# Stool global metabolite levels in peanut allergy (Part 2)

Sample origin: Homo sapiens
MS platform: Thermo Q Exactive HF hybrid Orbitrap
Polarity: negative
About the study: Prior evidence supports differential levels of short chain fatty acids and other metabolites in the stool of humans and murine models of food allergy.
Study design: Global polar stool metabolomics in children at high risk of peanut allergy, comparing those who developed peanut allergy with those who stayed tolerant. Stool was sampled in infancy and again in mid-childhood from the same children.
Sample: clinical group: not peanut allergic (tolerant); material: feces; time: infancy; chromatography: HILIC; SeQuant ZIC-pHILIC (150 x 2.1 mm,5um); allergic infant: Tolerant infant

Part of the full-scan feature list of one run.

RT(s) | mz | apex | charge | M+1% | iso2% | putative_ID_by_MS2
434 | 94.9795 | 2.7e6 | - | - | - |
434 | 91.0389 | 8.0e5 | - | - | - |
438 | 161.0448 | 6.7e6 | 1 | 4 | 1 |
438 | 205.0351 | 3.2e6 | 1 | 4 | 1 |
438 | 91.0390 | 8.4e5 | - | - | - |
438 | 100.9846 | 4.2e5 | - | - | - |
440 | 107.0492 | 2.8e6 | - | - | - |
440 | 91.0210 | 1.8e6 | - | - | - |
440 | 158.0453 | 6.9e5 | 1 | 6 | - |
441 | 106.0414 | 4.6e5 | 1 | 7 | - |
442 | 151.0393 | 1.2e7 | 1 | 7 | - |
442 | 243.1236 | 6.0e5 | 1 | 6 | - |
444 | 121.0286 | 1.0e6 | - | - | - |
444 | 165.0221 | 8.2e5 | 1 | 4 | 4 |
451 | 180.0521 | 3.4e6 | 1 | 3 | - |
451 | 112.9847 | 4.9e5 | - | - | - |
452 | 215.1398 | 6.4e5 | 1 | 9 | - |
455 | 301.1405 | 1.0e6 | 1 | 12 | - | C13H21N2O6-
459 | 518.1925 | 1.0e6 | 2 | 48 | - |
460 | 130.0863 | 1.6e7 | 1 | 5 | - |
460 | 135.0113 | 1.2e6 | 1 | 3 | 3 |
460 | 290.1245 | 8.3e5 | - | - | - |
463 | 181.0362 | 7.3e5 | 1 | 5 | - |
463 | 128.0598 | 4.9e5 | - | - | - |
465 | 288.0838 | 1.2e6 | - | - | - |
466 | 196.0722 | 6.0e5 | - | - | - |
466 | 171.5583 | 5.1e5 | - | - | - |
468 | 119.0341 | 1.3e6 | - | - | - |
468 | 451.1831 | 8.4e5 | 1 | 29 | - |
468 | 344.1247 | 7.6e5 | 1 | 25 | - |
468 | 337.1515 | 6.7e5 | - | - | - |
468 | 116.0344 | 5.2e5 | - | - | - |
470 | 292.1038 | 4.1e5 | - | - | - |
470 | 225.0262 | 3.8e5 | - | - | - |
471 | 128.0605 | 9.4e6 | 1 | 5 | - |
471 | 128.0088 | 4.2e6 | 1 | 11 | 27 |
471 | 354.1301 | 2.0e6 | 1 | 14 | - |
471 | 276.1085 | 9.3e5 | 1 | 5 | - |
471 | 191.0303 | 8.6e5 | - | - | - |
471 | 375.1403 | 8.1e5 | 1 | 19 | - |
471 | 150.0164 | 7.4e5 | - | - | - |
471 | 129.0637 | 5.8e5 | - | - | - |
471 | 152.0016 | 3.9e5 | - | - | - |
473 | 128.0343 | 9.2e8 | 1 | 6 | 1 |
473 | 257.0778 | 4.5e7 | 1 | 8 | 1 |
473 | 279.0595 | 1.9e6 | 1 | 13 | - |
473 | 129.0315 | 1.9e6 | - | - | - |
473 | 595.1301 | 1.4e6 | 1 | 33 | 6 |
473 | 128.3789 | 1.3e6 | - | - | - |
473 | 127.6910 | 1.3e6 | - | - | - |
473 | 352.1258 | 6.4e5 | - | - | - |
473 | 129.0107 | 6.2e5 | - | - | - |
473 | 133.0496 | 5.1e5 | - | - | - |
473 | 272.1613 | 4.6e5 | - | - | - |
474 | 155.0090 | 1.2e7 | 1 | 3 | - |
474 | 128.0081 | 1.0e7 | 1 | 4 | 11 |
474 | 111.0189 | 1.8e6 | - | - | - |
474 | 297.0612 | 1.0e6 | 2 | 27 | - |
474 | 103.0390 | 9.1e5 | - | - | - |
474 | 191.0013 | 6.2e5 | - | - | - |
474 | 331.1146 | 4.7e5 | - | - | - |
476 | 202.0716 | 1.2e7 | 1 | 5 | - |
478 | 163.0604 | 1.4e7 | 1 | 3 | 1 |
478 | 223.0832 | 5.3e5 | 1 | 14 | - |
478 | 237.0975 | 3.8e5 | - | - | - |
480 | 189.0875 | 8.1e6 | 1 | 5 | - |
480 | 128.0084 | 2.6e6 | - | - | - |
480 | 211.1083 | 1.4e6 | 1 | 8 | - |
480 | 161.0449 | 1.2e6 | - | - | - |
480 | 289.0861 | 6.8e5 | 1 | 28 | - |
480 | 252.0836 | 5.5e5 | - | - | - |
482 | 305.0701 | 5.0e6 | 1 | 8 | 4 |
482 | 152.0306 | 3.3e6 | - | - | - |
482 | 137.1037 | 6.5e5 | - | - | - |
484 | 187.0719 | 6.4e6 | 1 | 5 | - |
486 | 171.0517 | 1.6e6 | 1 | 4 | - |
486 | 165.0762 | 1.0e6 | 1 | 4 | - |
487 | 144.0294 | 5.7e6 | 1 | 3 | - |
487 | 264.0878 | 2.7e6 | 1 | 9 | 3 |
487 | 126.0189 | 1.2e6 | 1 | 4 | - |
487 | 192.0331 | 9.8e5 | - | - | - |
487 | 120.0494 | 7.7e5 | - | - | - |
489 | 241.1080 | 3.4e6 | 1 | 7 | - |
491 | 206.0488 | 8.9e5 | 1 | 6 | 4 |
492 | 146.0450 | 1.4e7 | 1 | 4 | 44 |
492 | 287.1250 | 2.8e6 | 1 | 8 | - |
492 | 203.0670 | 7.2e5 | 1 | 5 | - |
492 | 143.0581 | 3.6e5 | - | - | - |
494 | 138.0188 | 2.9e6 | 1 | 3 | - |
494 | 181.0502 | 1.3e6 | 1 | 5 | - |
495 | 137.0347 | 5.6e6 | 1 | 3 | - |
495 | 119.0340 | 5.1e6 | 1 | 2 | - |
495 | 154.0570 | 4.1e5 | - | - | - |
497 | 159.0767 | 5.0e6 | 1 | 3 | - |
499 | 189.0400 | 2.6e7 | 1 | 7 | 1 |
499 | 565.1199 | 3.9e5 | 1 | 30 | - |
500 | 203.0822 | 3.8e6 | 1 | 6 | - |
500 | 282.0561 | 3.9e5 | - | - | - |
503 | 185.0216 | 1.2e6 | 1 | 3 | - |
506 | 217.1079 | 1.1e6 | 1 | 6 | 2 |
